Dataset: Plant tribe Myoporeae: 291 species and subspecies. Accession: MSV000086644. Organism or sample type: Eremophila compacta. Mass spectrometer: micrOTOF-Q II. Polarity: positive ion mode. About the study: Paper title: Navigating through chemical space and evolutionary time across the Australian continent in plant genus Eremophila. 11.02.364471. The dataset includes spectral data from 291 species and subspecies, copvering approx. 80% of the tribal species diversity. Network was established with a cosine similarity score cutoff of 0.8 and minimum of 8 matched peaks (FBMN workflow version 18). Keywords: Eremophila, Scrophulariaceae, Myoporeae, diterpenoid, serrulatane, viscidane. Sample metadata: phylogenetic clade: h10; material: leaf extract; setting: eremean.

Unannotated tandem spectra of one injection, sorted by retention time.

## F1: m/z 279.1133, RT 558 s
97.0285	545
105.0705	668
107.0848	736
111.0438	524
119.0857	639
147.0798	984
171.1159	570
199.1111	999
217.1237	515
245.1174	399

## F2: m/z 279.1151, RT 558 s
97.0280	521
105.0697	531
107.0853	577
111.0436	438
119.0860	680
147.0799	999
171.1161	467
199.1122	711
217.1207	373
245.1176	425

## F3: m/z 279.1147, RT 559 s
97.0295	491
105.0698	696
107.0858	589
111.0438	374
119.0858	622
147.0807	999
171.1173	424
199.1117	612
217.1213	485
245.1163	519

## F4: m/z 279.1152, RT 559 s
97.0280	615
105.0705	791
107.0861	746
111.0430	441
119.0858	649
147.0803	999
171.1163	506
199.1113	870
217.1217	556
245.1183	495

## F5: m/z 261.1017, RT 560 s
91.0538	279
97.0287	469
105.0694	836
107.0858	343
119.0855	780
133.0655	274
135.0804	269
147.0802	999
171.1171	421
199.1112	513

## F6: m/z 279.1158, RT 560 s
97.0284	400
105.0700	599
107.0858	635
111.0446	506
119.0861	488
147.0804	999
171.1162	528
199.1130	676
217.1233	455
245.1164	477

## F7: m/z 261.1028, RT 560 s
91.0551	278
97.0285	460
105.0700	761
107.0850	451
111.0439	291
119.0858	680
135.0803	286
147.0802	999
171.1165	351
199.1110	550

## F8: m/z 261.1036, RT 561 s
91.0548	270
97.0285	384
105.0694	706
107.0853	327
111.0427	284
119.0854	638
133.0648	288
147.0805	999
171.1156	382
199.1112	449

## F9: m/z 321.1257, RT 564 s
97.0282	999
119.0860	343
146.0707	668
163.0757	353
164.0834	315
169.1034	483
187.1122	333
197.0975	570
215.1071	433
243.1004	376

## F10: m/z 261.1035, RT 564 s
97.0283	444
105.0699	833
107.0849	334
111.0446	262
119.0858	701
133.0652	284
135.0807	265
147.0806	999
171.1165	328
199.1125	348

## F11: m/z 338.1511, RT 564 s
97.0278	897
146.0711	574
163.0763	556
164.0825	541
165.0921	425
169.1004	435
197.0955	805
215.1072	739
243.1031	999
261.1118	864

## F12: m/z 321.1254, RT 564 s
97.0282	999
119.0856	380
146.0723	663
163.0750	303
164.0820	303
169.1008	539
187.1129	304
197.0954	538
215.1064	470
243.1024	386

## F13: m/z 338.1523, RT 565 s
97.0278	758
146.0728	677
163.0748	548
164.0833	442
165.0910	380
169.1002	532
197.0974	677
215.1063	867
243.1013	999
261.1133	625

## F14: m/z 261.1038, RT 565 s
91.0537	382
97.0287	587
105.0705	999
107.0851	456
119.0855	893
133.0655	460
135.0813	344
147.0800	977
171.1171	518
199.1119	535

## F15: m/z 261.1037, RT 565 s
91.0553	320
97.0289	521
105.0693	887
107.0856	401
119.0859	845
133.0643	319
135.0799	318
147.0804	999
171.1197	353
199.1127	472

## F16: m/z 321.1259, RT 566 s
97.0285	999
119.0854	328
146.0727	755
163.0752	395
164.0827	293
165.0907	285
169.1013	491
197.0961	609
215.1077	463
243.1014	377

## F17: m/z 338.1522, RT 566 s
97.0289	696
146.0720	765
163.0752	608
164.0831	407
169.1011	425
187.1117	410
197.0956	644
215.1062	959
243.1031	999
261.1120	851

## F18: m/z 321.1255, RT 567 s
97.0285	999
119.0856	357
146.0730	722
163.0753	395
164.0828	314
165.0898	311
169.1011	547
197.0961	588
215.1067	476
243.1016	420

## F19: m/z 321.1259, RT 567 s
97.0284	999
105.0701	286
119.0856	320
146.0725	694
163.0753	374
169.1015	506
187.1121	285
197.0963	639
215.1064	494
243.1024	386

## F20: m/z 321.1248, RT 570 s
97.0285	999
105.0699	335
119.0852	379
146.0732	683
163.0753	411
165.0909	321
169.1009	550
197.0960	657
215.1068	470
243.1023	448

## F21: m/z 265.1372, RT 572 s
91.0545	370
95.0866	318
97.0271	393
105.0696	999
107.0855	417
111.0444	342
119.0847	698
135.0799	370
147.0805	926
199.1107	497

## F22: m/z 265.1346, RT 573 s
91.0543	391
93.0704	402
97.0296	327
105.0696	933
119.0854	736
133.0652	479
135.0789	475
147.0796	999
171.1169	312
199.1107	444

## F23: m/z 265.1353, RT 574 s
93.0695	777
97.0282	507
105.0698	999
107.0848	565
111.0426	445
119.0841	729
123.0797	464
131.0861	473
145.1018	577
147.0809	956

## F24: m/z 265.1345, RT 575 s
93.0709	505
95.0852	372
97.0288	454
105.0691	999
107.0851	438
119.0864	590
123.0798	470
145.1004	658
147.0795	809
201.1252	500

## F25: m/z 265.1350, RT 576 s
79.0542	429
93.0702	685
95.0855	473
105.0695	999
119.0859	631
131.0867	429
133.0631	441
145.1001	558
147.0801	753
201.1283	503

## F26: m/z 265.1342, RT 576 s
91.0535	574
93.0701	612
95.0862	524
97.0283	507
105.0696	999
107.0847	406
119.0855	856
145.1014	560
147.0802	666
201.1269	471

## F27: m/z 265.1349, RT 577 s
93.0699	847
95.0852	587
97.0286	553
105.0702	999
111.0421	509
119.0858	748
123.0796	420
145.0992	484
147.0809	823
201.1303	442

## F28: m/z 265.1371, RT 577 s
91.0536	454
97.0266	628
105.0698	999
107.0845	396
119.0861	728
131.0847	561
133.0673	458
135.0797	407
145.1051	399
147.0800	979

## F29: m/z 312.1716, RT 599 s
69.0339	999
107.0867	126
129.0559	226
149.0966	158
167.1071	161
217.1251	412
218.1299	118
235.1375	156
245.1200	172
263.1298	281

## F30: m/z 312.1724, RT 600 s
69.0332	999
129.0531	200
133.0646	144
149.0968	254
151.0779	122
167.1079	200
217.1238	478
235.1358	197
245.1177	138
263.1247	366
